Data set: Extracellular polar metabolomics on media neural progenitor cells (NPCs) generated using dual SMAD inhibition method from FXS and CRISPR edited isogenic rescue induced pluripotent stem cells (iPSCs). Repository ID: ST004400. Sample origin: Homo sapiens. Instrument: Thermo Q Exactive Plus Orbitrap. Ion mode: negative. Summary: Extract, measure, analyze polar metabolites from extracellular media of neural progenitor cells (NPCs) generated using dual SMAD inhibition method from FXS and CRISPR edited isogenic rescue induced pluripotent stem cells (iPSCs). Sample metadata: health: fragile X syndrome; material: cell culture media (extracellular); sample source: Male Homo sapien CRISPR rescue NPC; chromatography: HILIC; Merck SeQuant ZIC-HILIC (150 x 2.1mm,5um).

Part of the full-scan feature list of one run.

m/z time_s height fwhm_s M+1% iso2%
80.964 225 1.1e6 57 - -
152.001 227 1.8e6 14 3 5
94.979 229 9.0e6 6 - -
125.023 230 1.1e6 27 - -
106.040 232 1.2e7 7 - -
118.903 232 9.2e5 7 - -
94.979 235 1.0e7 4 - -
154.946 236 1.8e6 32 - -
106.040 237 9.6e6 6 - -
136.990 237 1.8e6 14 4 -
188.935 237 9.2e5 11 - -
94.979 243 9.2e6 10 - -
106.040 245 1.2e7 7 - -
131.035 245 1.1e6 7 - -
131.035 248 1.5e6 6 - -
120.056 248 1.3e6 63 8 7
107.035 249 9.8e6 86 4 -
132.056 249 3.4e6 34 10 -
83.024 249 3.3e6 29 - -
109.039 249 3.0e6 9 7 -
145.051 249 2.8e6 19 - -
91.029 249 1.7e6 47 5 -
148.051 249 1.2e6 42 - -
82.028 249 1.2e6 19 - -
133.051 249 1.1e6 36 - -
125.023 252 1.1e6 22 - -
92.973 253 2.6e7 6 2 23
87.007 253 8.6e5 50 - -
94.971 256 2.5e7 6 - -
172.957 256 5.3e6 89 - -
220.101 256 3.5e6 17 11 5
154.946 256 2.4e6 57 - -
87.007 258 1.2e6 4 - -
75.007 259 6.6e6 7 - -
92.974 260 1.2e8 7 - -
84.942 260 1.9e6 9 - -
87.007 262 1.4e6 4 6 -
132.056 263 3.8e6 7 - -
131.035 263 1.2e6 11 - -
92.974 265 1.4e8 9 2 38
110.974 266 1.0e7 11 - -
87.007 266 1.5e6 14 - -
75.007 268 1.4e7 9 2 -
83.024 268 3.8e6 9 - -
132.056 268 3.2e6 6 - -
91.029 269 1.5e6 9 - -
131.034 269 1.2e6 20 8 -
133.051 269 9.9e5 6 - -
128.034 270 1.6e6 19 - -
218.103 272 1.8e7 16 10 -
106.980 272 1.0e6 36 - -
101.023 272 8.6e5 47 - -
92.974 276 2.4e7 9 - -
187.108 276 2.0e6 37 8 -
133.051 276 1.0e6 16 - -
132.056 278 3.4e6 17 - -
82.953 278 1.6e6 11 - -
125.023 278 1.2e6 14 - -
92.024 278 1.2e6 10 - -
123.055 278 1.1e6 34 - -
75.007 280 9.5e6 9 - -
94.979 283 1.2e7 9 - -
166.017 283 9.5e5 16 - -
131.035 289 1.2e6 7 - -
111.019 289 8.7e5 31 - -
134.046 290 6.1e6 82 - -
338.037 290 2.2e6 16 12 7
237.124 291 1.0e6 47 - -
164.071 292 3.1e7 13 10 -
147.044 292 1.4e6 13 - -
132.056 293 4.4e6 9 - -
91.029 293 2.4e6 27 - -
131.035 293 2.3e6 6 7 22
121.051 293 2.0e6 86 - -
118.040 293 1.9e6 39 - -
157.051 293 1.9e6 26 - -
134.035 293 1.8e6 26 7 -
171.067 293 1.8e6 39 - -
148.051 293 1.7e6 14 - -
122.035 293 1.6e6 13 - -
133.051 293 1.6e6 11 - -
130.040 293 1.6e6 27 8 10
105.045 293 1.5e6 33 - -
163.062 293 1.5e6 16 - -
136.050 293 1.4e6 26 - -
159.067 293 1.4e6 33 - -
186.078 293 1.1e6 24 10 -
147.067 293 1.1e6 31 - -
175.062 293 1.1e6 24 - -
124.050 293 1.0e6 14 - -
81.044 293 9.9e5 16 - -
162.066 293 8.7e5 24 - -
108.019 293 8.6e5 14 - -
125.023 295 1.2e6 20 - -
89.023 300 5.7e6 11 - -
118.903 303 1.8e7 6 - -
116.906 303 1.8e7 6 - -
120.900 303 6.2e6 6 - -
162.893 303 5.5e6 6 - -
160.896 303 5.4e6 6 - -
84.942 303 5.0e6 4 - -
164.890 303 1.9e6 6 - -
166.053 303 1.5e6 123 - -
132.867 303 9.9e5 6 - -
86.939 303 9.2e5 6 - -
89.023 305 3.8e7 6 - -
172.957 306 7.0e6 13 - -
154.946 306 2.8e6 13 - -
134.046 308 6.8e6 41 - -
156.962 308 2.8e6 11 - -
232.924 308 1.4e6 34 - -
125.023 308 1.4e6 11 - -
133.051 308 1.1e6 6 - -
95.979 308 8.8e5 67 - -
101.023 308 8.7e5 85 - -
131.035 309 1.4e6 6 - -
94.979 310 1.7e7 10 - -
76.969 310 4.4e6 117 - -
251.071 310 2.3e6 9 7 5
89.023 313 1.3e8 9 - -
130.086 313 1.6e7 6 - -
128.932 313 3.7e6 6 - -
91.029 313 1.5e6 17 - -
131.035 313 1.3e6 4 - -
148.051 313 1.1e6 9 - -
133.051 313 1.1e6 7 - -
121.040 313 8.6e5 181 - -
146.965 315 8.8e5 4 - -
187.041 316 3.3e6 14 7 2
131.090 316 1.7e6 7 - -
91.027 316 9.7e5 11 - -
89.023 318 1.4e8 9 - -
125.023 319 1.4e6 6 9 -
130.086 320 3.1e7 9 - -
90.026 320 4.8e6 13 - -
128.932 320 3.4e6 6 - -
209.948 322 4.5e6 6 13 15
128.034 322 1.9e6 40 - -
131.089 323 2.1e6 20 4 -
411.057 323 9.8e5 7 16 9
89.023 325 1.1e8 10 - -
79.954 329 2.0e6 7 - -
107.035 330 6.3e6 14 - -
76.969 330 4.9e6 8 - -
129.037 330 1.0e6 4 - -
122.974 332 2.0e6 8 - -
89.023 333 4.0e7 6 - -
237.124 333 1.2e6 4 - -
237.061 333 1.1e6 8 - -
237.081 335 6.5e6 13 - -
79.955 335 4.8e6 8 - -
76.969 335 4.6e6 4 - -
75.007 335 3.9e6 23 - -
83.024 335 2.9e6 7 - -
92.973 335 2.5e6 8 - -
133.051 335 9.2e5 7 - -
235.076 335 3.3e6 3 - -
237.130 335 1.3e6 7 - -
106.040 336 1.6e7 11 6 -
122.975 336 5.2e6 6 - -
145.051 336 4.2e6 10 - -
237.075 336 3.6e6 17 - -
109.039 336 3.1e6 11 - -
129.037 336 2.6e6 18 - -
131.035 336 1.8e6 6 - -
91.029 336 1.8e6 13 - -
121.051 336 1.7e6 6 - -
157.051 336 1.7e6 7 - -
130.040 336 1.6e6 6 - -
171.067 336 1.5e6 6 - -
148.051 336 1.4e6 10 - -
134.035 336 1.3e6 8 - -
237.111 336 1.3e6 15 - -
105.045 336 1.2e6 6 - -
159.067 336 1.2e6 7 - -
136.050 336 1.1e6 10 - -
122.035 336 9.6e5 13 - -
186.078 336 9.2e5 10 - -
497.173 338 2.7e6 24 21 -
237.091 339 1.1e9 17 8 4
475.190 339 1.5e8 15 19 8
130.086 339 2.7e7 24 - -
79.955 339 5.6e6 4 - -
79.955 340 5.7e6 7 - -
713.290 340 1.4e6 13 - -
237.068 340 1.4e6 11 - -
237.118 340 1.2e6 13 - -
128.034 342 4.7e7 20 - -
238.089 342 4.8e6 20 - -
236.977 342 1.7e6 16 - -
95.979 343 9.3e5 18 - -
92.973 344 1.5e6 6 - -
132.055 346 2.1e6 6 - -
237.125 346 1.0e6 5 - -
118.040 346 9.2e5 7 - -
235.076 346 1.8e6 3 - -
259.073 346 1.1e6 13 - -
94.979 349 1.8e7 38 - -
161.044 349 4.4e6 27 - -
148.043 349 2.7e6 10 17 -
